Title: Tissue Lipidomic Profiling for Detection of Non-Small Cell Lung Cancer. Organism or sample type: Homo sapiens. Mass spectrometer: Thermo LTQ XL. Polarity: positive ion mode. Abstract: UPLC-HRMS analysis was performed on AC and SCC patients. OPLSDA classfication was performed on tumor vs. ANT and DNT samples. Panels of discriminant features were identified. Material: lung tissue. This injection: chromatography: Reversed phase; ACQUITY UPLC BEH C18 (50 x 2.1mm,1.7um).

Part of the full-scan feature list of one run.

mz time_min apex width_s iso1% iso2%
756.553 3.20 7.2e5 18 62 -
355.368 3.20 7.0e5 21 - -
268.263 3.20 6.0e5 9 - -
254.248 3.20 5.9e5 18 - -
372.383 3.20 4.5e5 9 - -
327.253 3.20 4.3e5 22 - -
378.298 3.20 4.0e5 55 - -
344.228 3.20 3.9e5 133 - -
321.315 3.22 7.2e6 12 23 -
774.563 3.22 4.8e6 18 42 -
398.345 3.22 1.5e6 13 29 -
377.389 3.22 1.0e6 15 30 -
647.644 3.22 8.9e5 20 40 -
513.535 3.22 6.8e5 12 - -
437.193 3.22 5.2e5 9 - -
602.415 3.22 5.0e5 19 - -
212.201 3.22 4.7e5 12 - -
621.628 3.22 4.6e5 28 - -
226.216 3.22 4.4e5 13 - -
528.498 3.24 1.8e6 18 38 -
834.526 3.24 1.0e6 12 41 -
391.404 3.24 9.4e5 13 20 -
1090.005 3.24 6.0e5 21 - -
338.167 3.24 4.8e5 9 - -
116.082 3.24 4.0e5 94 - -
772.548 3.26 3.7e6 19 42 -
624.446 3.26 1.8e6 9 36 -
552.483 3.26 1.2e6 9 36 -
818.586 3.28 1.0e6 19 49 -
427.357 3.28 7.8e5 9 - -
446.375 3.28 5.4e5 12 - -
852.610 3.28 4.8e5 19 50 -
338.177 3.28 4.2e5 9 - -
542.442 3.28 4.2e5 11 - -
428.362 3.28 4.1e5 9 - -
674.475 3.30 5.2e5 16 - -
474.394 3.30 4.2e5 9 - -
1090.673 3.30 4.1e5 21 - -
798.563 3.31 4.6e6 28 49 -
816.574 3.33 3.8e6 20 47 -
569.431 3.33 1.3e6 18 - -
796.546 3.33 1.2e6 13 58 -
508.457 3.33 1.2e6 9 33 -
398.232 3.33 1.0e6 178 - -
360.362 3.33 5.1e5 42 37 -
596.488 3.33 4.1e5 13 - -
632.464 3.35 3.7e6 11 37 8
550.392 3.35 3.2e6 13 39 -
564.402 3.35 2.2e6 11 - -
419.315 3.35 9.7e5 26 29 -
874.579 3.35 7.4e5 11 65 -
429.373 3.35 7.1e5 18 - -
551.425 3.35 6.5e5 9 - -
354.336 3.35 4.5e5 77 - -
364.357 3.35 4.4e5 7 - -
350.341 3.35 3.9e5 82 - -
452.322 3.37 6.8e6 176 24 -
622.504 3.37 5.0e6 9 40 10
565.404 3.37 1.5e6 13 36 -
810.527 3.37 1.5e6 16 56 -
498.451 3.37 1.2e6 12 29 -
165.091 3.37 1.1e6 15 - -
326.378 3.37 7.8e5 19 - -
352.321 3.37 6.7e5 40 - -
359.258 3.37 6.7e5 12 - -
793.501 3.37 6.0e5 15 51 -
774.526 3.37 5.2e5 20 - -
464.431 3.39 8.3e5 8 - -
524.467 3.39 7.0e5 12 37 -
884.543 3.41 1.6e6 11 63 -
428.337 3.41 5.1e5 52 - -
1128.782 3.41 4.3e5 8 - -
858.584 3.41 3.9e5 20 - -
598.147 3.43 1.6e6 11 55 37
810.563 3.43 8.4e5 13 53 -
694.501 3.43 5.1e5 11 - -
867.516 3.43 4.0e5 11 64 -
625.409 3.45 2.9e6 8 41 11
683.462 3.45 2.7e6 9 40 -
756.516 3.45 8.6e5 26 - -
656.452 3.45 6.5e5 8 41 -
647.391 3.45 5.4e5 8 59 -
710.499 3.45 5.3e5 8 - -
560.504 3.47 1.2e6 9 36 -
386.399 3.47 6.6e5 20 40 -
445.367 3.47 5.3e5 11 - -
976.649 3.47 4.1e5 7 78 -
335.258 3.49 2.2e6 18 19 -
510.488 3.49 8.4e5 19 37 -
420.405 3.49 7.2e5 9 - -
698.535 3.49 6.6e5 14 51 -
684.485 3.49 5.2e5 11 - -
403.378 3.49 3.8e5 9 - -
685.488 3.49 3.8e5 8 - -
647.512 3.51 6.6e6 9 52 15
670.467 3.51 4.9e6 8 46 11
394.441 3.51 4.0e6 11 27 -
434.375 3.51 1.0e6 8 35 -
564.439 3.51 6.7e5 12 - -
642.210 3.51 4.3e5 6 - -
826.538 3.51 3.8e5 8 - -
669.494 3.51 3.8e5 7 - -
416.365 3.53 1.1e6 8 - -
653.441 3.53 1.1e6 8 60 -
711.494 3.53 9.8e5 8 - -
519.368 3.53 7.2e5 7 - -
413.266 3.53 5.4e5 42 - -
698.499 3.53 4.3e5 7 - -
501.357 3.53 4.1e5 7 - -
378.334 3.55 1.0e6 77 - -
250.178 3.55 5.9e5 35 - -
261.242 3.55 5.9e5 82 - -
530.312 3.55 4.8e5 7 - -
644.582 3.55 4.6e5 8 - -
780.516 3.55 4.5e5 45 - -
144.175 3.55 4.1e5 128 - -
860.543 3.57 2.8e6 12 56 -
770.502 3.57 4.6e5 16 - -
820.546 3.57 4.2e5 26 - -
650.475 3.59 6.5e6 11 42 10
722.533 3.59 9.2e5 11 44 -
843.516 3.59 7.0e5 11 58 -
695.509 3.61 6.8e5 13 43 -
620.465 3.63 6.3e5 11 - -
476.377 3.63 3.9e5 12 - -
592.470 3.65 7.6e6 12 36 8
600.556 3.65 1.3e6 11 43 -
705.554 3.65 5.6e5 13 45 -
434.360 3.65 4.3e5 66 - -
566.454 3.67 7.6e6 13 33 6
594.449 3.67 2.2e6 11 42 13
700.491 3.67 2.1e6 15 41 12
408.336 3.67 7.8e5 90 - -
592.191 3.67 4.3e5 8 - -
352.357 3.67 4.3e5 12 - -
588.436 3.67 4.2e5 11 - -
614.452 3.67 4.2e5 13 - -
726.506 3.69 5.3e6 18 41 -
385.273 3.71 5.1e6 21 28 -
552.196 3.71 1.8e6 9 50 33
419.352 3.71 4.2e5 8 - -
469.481 3.71 3.7e5 12 - -
610.408 3.73 1.8e6 21 41 -
522.392 3.73 1.5e6 14 28 -
841.498 3.73 1.4e6 14 52 -
548.407 3.73 1.3e6 14 36 -
595.137 3.73 5.4e5 11 - -
371.101 3.73 4.8e5 12 - -
819.516 3.75 3.3e6 15 50 -
415.211 3.75 2.9e6 5 21 -
422.303 3.75 2.2e6 40 - -
144.982 3.75 1.6e6 85 - -
381.079 3.75 1.0e6 49 - -
432.238 3.75 8.9e5 5 - -
443.404 3.75 8.6e5 46 - -
473.264 3.75 6.3e5 6 - -
354.409 3.75 5.5e5 15 - -
898.543 3.75 5.1e5 20 55 -
769.556 3.75 5.0e5 12 - -
757.520 3.75 4.2e5 9 - -
802.539 3.76 3.6e6 13 49 -
618.486 3.76 1.6e6 12 51 -
762.216 3.76 9.4e5 11 76 49
469.386 3.76 8.1e5 9 - -
724.551 3.76 6.0e5 8 - -
990.666 3.76 3.9e5 6 - -
470.457 3.76 3.9e5 18 - -
750.564 3.78 3.7e6 14 50 9
801.505 3.78 1.2e6 15 - -
468.477 3.78 1.1e6 15 - -
777.527 3.78 5.6e5 11 - -
442.400 3.80 3.8e6 49 - -
536.504 3.80 3.4e6 25 37 -
429.404 3.80 1.9e6 39 25 -
443.421 3.80 1.9e6 36 33 -
748.551 3.80 1.9e6 27 44 -
598.505 3.80 1.8e6 11 38 -
415.389 3.80 1.4e6 35 30 -
722.508 3.80 7.7e5 9 36 -
738.504 3.80 6.9e5 7 52 -
423.307 3.80 5.9e5 32 - -
140.082 3.80 4.1e5 145 - -
792.574 3.82 2.5e6 20 49 -
852.553 3.82 2.2e6 11 58 20
368.388 3.84 1.5e6 14 31 -
366.109 3.84 1.2e6 68 - -
205.068 3.84 8.7e5 29 - -
116.144 3.84 7.1e5 76 - -
760.512 3.84 4.5e5 22 - -
711.494 3.86 7.6e6 9 29 6
776.579 3.86 5.9e6 11 47 9
698.499 3.86 2.9e6 8 54 -
738.532 3.86 2.8e6 8 53 -
735.564 3.86 2.3e6 13 48 15
684.483 3.86 2.2e6 8 46 -
712.516 3.86 2.2e6 7 56 16
675.423 3.86 1.2e6 9 57 -
428.385 3.86 1.1e6 33 - -
764.522 3.86 9.4e5 26 47 -
799.518 3.86 7.8e5 28 - -
